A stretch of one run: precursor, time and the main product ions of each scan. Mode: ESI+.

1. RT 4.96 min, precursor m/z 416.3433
* 114.0890:3
* 147.1136:4
* 161.1293:21
* 255.2055:13
* 256.2095:3
* 273.2156:20
* 274.2189:4
* 398.3330:17
* 399.3351:5
* 416.3432:100

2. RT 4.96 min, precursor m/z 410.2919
* 114.0638:100
* 153.1246:6
* 224.1710:14
* 277.2113:10
* 295.2207:29
* 296.2243:6
* 392.2834:13
* 393.2920:5
* 408.3001:23
* 410.2929:29

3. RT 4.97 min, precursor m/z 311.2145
* 81.0687:24
* 93.0678:27
* 95.0827:23
* 107.0831:32
* 121.0983:25
* 166.9526:39
* 278.2419:63
* 291.2337:24
* 296.2526:100
* 309.2472:27

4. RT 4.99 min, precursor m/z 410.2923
* 114.0638:100
* 140.0430:9
* 238.1864:18
* 250.1495:7
* 268.1600:8
* 295.2214:6
* 392.2817:24
* 393.2871:7
* 408.2974:8
* 410.2927:55

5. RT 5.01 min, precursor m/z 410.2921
* 114.0636:100
* 115.0661:5
* 140.0424:5
* 238.1863:23
* 239.1881:4
* 268.1602:4
* 392.2823:17
* 393.2862:4
* 408.2997:5
* 410.2925:43

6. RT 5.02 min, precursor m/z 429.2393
* 121.0982:41
* 125.0932:77
* 132.0741:69
* 149.0563:100
* 149.0927:42
* 151.1089:44
* 165.1237:39
* 209.1126:38
* 295.2220:55
* 377.2620:43

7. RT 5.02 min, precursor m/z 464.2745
* 125.0931:39
* 139.1089:39
* 203.1243:32
* 227.1230:54
* 241.1385:50
* 245.1322:81
* 249.1039:55
* 259.1476:42
* 461.2413:35
* 462.3112:100

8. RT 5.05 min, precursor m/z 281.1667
* 95.0831:12
* 109.0989:11
* 140.1043:12
* 149.0937:8
* 154.1190:8
* 210.1814:100
* 211.1834:15
* 220.2013:14
* 263.2433:14
* 264.1889:8

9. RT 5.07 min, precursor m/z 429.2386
* 107.0844:49
* 121.0982:60
* 123.0779:50
* 125.0932:100
* 133.0984:47
* 139.1086:65
* 151.1094:57
* 377.2628:54
* 427.2586:63
* 429.2406:58

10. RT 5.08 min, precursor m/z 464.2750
* 105.0312:12
* 149.0202:32
* 149.0566:100
* 150.0600:12
* 227.1232:15
* 241.1381:17
* 245.1333:10
* 259.1476:9
* 429.2390:10
* 462.3115:11

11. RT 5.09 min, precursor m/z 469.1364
* 128.1409:11
* 154.1196:3
* 172.1293:4
* 233.0729:3
* 277.0620:3
* 282.2373:5
* 381.0873:2
* 466.2383:3
* 467.2497:3
* 469.1369:100

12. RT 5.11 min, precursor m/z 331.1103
* 105.0316:32
* 121.0260:84
* 121.0876:7
* 122.0289:8
* 134.0934:15
* 149.0564:100
* 150.0608:9
* 165.0515:87
* 166.0538:6
* 316.2577:17

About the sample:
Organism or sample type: Homo sapiens
Instrument: impact
Study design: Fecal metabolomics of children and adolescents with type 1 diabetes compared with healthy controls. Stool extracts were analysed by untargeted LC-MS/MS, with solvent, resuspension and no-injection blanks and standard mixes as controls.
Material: feces
Clinical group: healthy
Method: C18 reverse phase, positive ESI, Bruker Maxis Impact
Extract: methanol-water (1:1)
Dataset: SEED Grants - - Fecal
MassIVE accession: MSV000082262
